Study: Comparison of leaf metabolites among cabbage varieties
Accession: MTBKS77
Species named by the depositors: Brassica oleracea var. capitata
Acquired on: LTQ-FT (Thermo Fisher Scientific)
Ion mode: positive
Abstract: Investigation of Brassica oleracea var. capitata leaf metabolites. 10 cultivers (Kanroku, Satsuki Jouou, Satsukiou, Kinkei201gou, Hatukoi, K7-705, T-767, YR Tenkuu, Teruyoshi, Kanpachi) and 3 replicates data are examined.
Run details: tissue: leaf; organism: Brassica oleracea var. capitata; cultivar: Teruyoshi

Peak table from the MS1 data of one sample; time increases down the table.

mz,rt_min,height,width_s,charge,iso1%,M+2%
1146.753,39.54,1.1e4,17,-,-,-
235.185,39.54,8.6e3,45,-,-,-
378.017,39.54,8.3e3,68,-,-,-
810.340,39.54,7.0e3,17,2,107,-
812.419,39.57,1.2e4,27,-,-,-
266.227,39.57,7.6e3,36,-,-,-
382.029,39.60,2.6e4,44,-,-,-
253.086,39.63,3.2e4,34,-,-,-
249.206,39.67,2.1e4,19,-,-,-
612.289,39.67,1.2e4,79,-,-,-
381.035,39.73,3.5e4,23,-,-,-
1124.722,39.73,1.5e4,68,-,-,-
545.943,39.73,1.4e4,17,-,-,-
728.365,39.73,1.3e4,46,-,-,-
359.261,39.73,1.1e4,54,-,-,-
540.621,39.73,8.4e3,21,-,-,-
381.040,39.73,7.7e3,12,-,-,-
611.263,39.73,6.7e3,40,-,-,-
266.232,39.77,4.2e4,46,-,-,-
338.341,39.77,2.5e4,25,-,-,-
463.130,39.77,1.8e4,85,-,-,-
309.997,39.77,1.8e4,17,-,-,-
223.509,39.77,8.6e3,19,-,-,-
727.330,39.77,7.2e3,21,-,-,-
327.271,39.80,1.5e4,118,-,-,-
811.903,39.80,1.3e4,25,-,-,-
694.452,39.80,1.0e4,42,-,-,-
1101.764,39.80,9.9e3,57,-,-,-
469.339,39.80,8.9e3,92,-,-,-
324.207,39.80,7.7e3,8,-,-,-
235.186,39.83,8.5e3,28,-,-,-
380.039,39.86,1.7e4,23,-,-,-
308.000,39.89,2.1e4,11,-,-,-
812.421,39.89,8.2e3,22,-,-,-
726.389,39.92,7.0e3,46,-,-,-
338.341,39.95,3.1e4,7,-,-,-
541.615,39.95,9.0e3,15,-,-,-
1102.739,39.98,9.8e3,20,-,-,-
311.994,39.98,9.1e3,9,-,-,-
419.315,40.02,9.9e3,17,-,-,-
726.344,40.05,1.2e4,24,-,-,-
341.250,40.05,1.2e4,26,-,-,-
383.366,40.08,1.7e4,15,-,-,-
556.173,40.08,6.2e3,13,-,-,-
449.266,40.11,1.2e4,8,-,-,-
376.288,40.11,8.9e3,36,-,-,-
143.118,40.14,8.8e3,55,-,-,-
546.278,40.14,8.1e3,13,-,-,-
315.093,40.17,1.4e4,38,-,-,-
345.281,40.17,1.2e4,24,-,-,-
609.236,40.17,7.5e3,60,-,-,-
470.357,40.20,2.8e4,144,-,-,-
657.266,40.20,8.3e3,11,-,-,-
253.081,40.20,6.1e3,13,-,-,-
493.117,40.23,1.4e4,15,-,-,-
540.622,40.23,7.6e3,15,-,-,-
381.026,40.23,4.9e3,15,-,-,-
383.367,40.27,1.8e4,17,-,-,-
253.086,40.30,2.7e4,45,-,-,-
308.000,40.30,2.2e4,15,-,-,-
495.113,40.30,1.4e4,30,-,-,-
343.266,40.30,1.2e4,31,-,-,-
382.037,40.30,1.1e4,21,-,-,-
235.165,40.30,6.1e3,19,-,-,-
540.604,40.33,1.6e4,36,-,-,-
640.286,40.33,8.3e3,20,-,-,-
811.904,40.36,1.2e4,24,-,-,-
1102.769,40.36,7.4e3,13,-,-,-
266.232,40.39,4.0e4,34,-,-,-
376.287,40.39,9.6e3,11,-,-,-
433.239,40.42,3.7e4,9,-,-,-
696.467,40.42,1.0e4,21,-,-,-
382.029,40.45,2.9e4,7,-,-,-
389.111,40.45,1.9e4,93,-,-,-
599.409,40.48,2.3e4,12,-,-,-
376.305,40.48,1.9e4,14,-,-,-
532.272,40.48,1.5e4,16,-,-,-
391.284,40.48,8.4e3,18,-,-,-
415.217,40.51,3.1e4,12,-,-,-
794.235,40.51,2.1e4,12,-,-,-
460.269,40.51,1.9e4,10,-,-,-
315.093,40.51,1.8e4,25,-,-,-
790.203,40.51,1.8e4,10,-,-,-
846.395,40.51,1.7e4,7,1,53,-
415.221,40.51,1.5e4,12,-,-,-
1101.763,40.51,8.4e3,14,-,-,-
299.149,40.54,2.5e4,7,-,-,-
308.000,40.54,2.2e4,28,-,-,-
868.375,40.54,1.6e4,8,-,-,-
792.199,40.54,1.5e4,14,-,-,-
610.305,40.54,1.1e4,129,-,-,-
235.173,40.54,8.6e3,49,-,-,-
381.026,40.54,8.3e3,17,-,-,-
1119.768,40.54,7.7e3,32,-,-,-
846.424,40.57,1.6e4,12,-,-,-
1023.419,40.57,1.2e4,8,1,64,-
532.307,40.57,7.6e3,8,-,-,-
603.365,40.57,7.5e3,23,-,-,-
381.035,40.59,3.5e4,14,-,-,-
382.029,40.59,2.3e4,10,-,-,-
249.206,40.59,1.8e4,36,-,-,-
790.226,40.59,1.5e4,16,-,-,-
376.021,40.59,7.9e3,30,-,-,-
541.281,40.68,3.6e4,49,-,-,-
309.997,40.68,2.1e4,57,-,-,-
284.325,40.68,1.3e4,7,-,-,-
249.201,40.68,6.6e3,15,-,-,-
383.367,40.71,2.1e4,27,-,-,-
541.614,40.71,1.4e4,15,-,-,-
377.047,40.71,9.4e3,31,-,-,-
378.018,40.71,7.8e3,84,-,-,-
1120.659,40.71,6.0e3,13,-,-,-
380.028,40.77,3.0e4,19,-,-,-
554.176,40.77,2.0e4,35,-,-,-
694.452,40.77,1.1e4,49,-,-,-
810.454,40.77,1.1e4,45,-,-,-
780.544,40.80,2.4e4,79,-,-,-
315.093,40.80,1.4e4,11,-,-,-
1121.730,40.80,1.2e4,37,-,-,-
1124.754,40.80,8.7e3,56,-,-,-
1102.772,40.80,6.8e3,24,-,-,-
611.262,40.83,6.1e3,11,-,-,-
778.523,40.87,2.8e4,79,-,-,-
612.207,40.90,1.3e4,66,-,-,-
359.261,40.90,1.0e4,42,-,-,-
561.818,40.90,8.9e3,17,-,-,-
389.111,40.93,1.6e4,35,-,-,-
718.583,40.93,9.9e3,42,-,-,-
1101.765,40.93,8.3e3,61,-,-,-
339.345,40.96,2.4e4,42,-,-,-
308.000,40.99,2.4e4,33,-,-,-
253.086,40.99,2.4e4,11,-,-,-
1218.774,40.99,9.6e3,11,-,-,-
609.236,40.99,8.2e3,41,-,-,-
376.021,40.99,7.9e3,22,-,-,-
266.232,41.02,3.4e4,26,-,-,-
726.377,41.02,1.3e4,49,-,-,-
235.186,41.02,6.8e3,43,-,-,-
810.938,41.05,1.4e4,35,-,-,-
359.261,41.08,1.2e4,9,-,-,-
617.514,41.08,1.0e4,15,-,-,-
647.391,41.11,8.2e3,19,-,-,-
603.366,41.11,7.4e3,13,-,-,-
778.499,41.14,2.9e4,174,-,-,-
380.037,41.14,1.9e4,24,1,33,-
1104.705,41.14,1.3e4,127,-,-,-
726.345,41.18,1.1e4,33,-,-,-
1102.620,41.18,1.1e4,62,-,-,-
1118.795,41.18,7.0e3,24,-,-,-
377.047,41.21,8.6e3,28,-,-,-
741.471,41.21,8.5e3,9,-,-,-
551.351,41.24,3.9e4,58,-,-,-
266.232,41.24,3.2e4,13,-,-,-
382.029,41.24,2.8e4,52,-,-,-
339.345,41.24,2.1e4,11,-,-,-
239.211,41.24,6.9e3,20,-,-,-
779.503,41.27,1.5e4,129,-,-,-
611.263,41.27,6.6e3,20,-,-,-
541.281,41.30,3.1e4,24,-,-,-
253.085,41.30,1.6e4,11,-,-,-
812.419,41.30,1.6e4,28,-,-,-
778.558,41.30,1.3e4,88,-,-,-
612.290,41.30,1.1e4,54,-,-,-
343.266,41.30,1.1e4,43,-,-,-
376.021,41.33,1.1e4,30,-,-,-
327.271,41.33,1.1e4,11,-,-,-
1102.634,41.36,8.9e3,15,-,-,-
198.185,41.36,7.6e3,26,-,-,-
381.025,41.36,7.1e3,17,-,-,-
1119.480,41.36,4.4e3,20,-,-,-
811.903,41.39,1.7e4,11,-,-,-
778.572,41.39,6.9e3,18,-,-,-
545.943,41.42,1.1e4,20,-,-,-
376.287,41.42,8.3e3,33,-,-,-
641.270,41.45,1.5e4,78,-,-,-
379.044,41.45,1.0e4,17,-,-,-
541.281,41.48,3.6e4,56,-,-,-
383.367,41.48,1.9e4,68,-,-,-
253.086,41.48,1.9e4,13,-,-,-
779.526,41.48,1.6e4,54,-,-,-
1142.655,41.48,9.2e3,17,-,-,-
1125.601,41.48,6.5e3,15,-,-,-
249.206,41.52,1.9e4,19,-,-,-
1124.722,41.52,1.4e4,80,-,-,-
540.938,41.52,1.1e4,32,-,-,-
609.236,41.52,1.1e4,13,-,-,-
380.038,41.55,1.9e4,17,-,-,-
327.271,41.55,1.6e4,11,-,-,-
726.389,41.55,8.3e3,13,-,-,-
540.958,41.58,7.8e3,15,-,-,-
611.264,41.58,6.8e3,9,-,-,-
266.232,41.61,3.3e4,39,-,-,-
541.615,41.61,1.4e4,32,-,-,-
1123.750,41.61,1.2e4,61,-,-,-
382.036,41.61,8.4e3,9,-,-,-
345.282,41.64,1.2e4,24,-,-,-
640.286,41.64,1.1e4,24,-,-,-
537.150,41.67,6.8e3,9,-,-,-
339.345,41.70,1.9e4,7,-,-,-
309.997,41.70,1.7e4,15,-,-,-
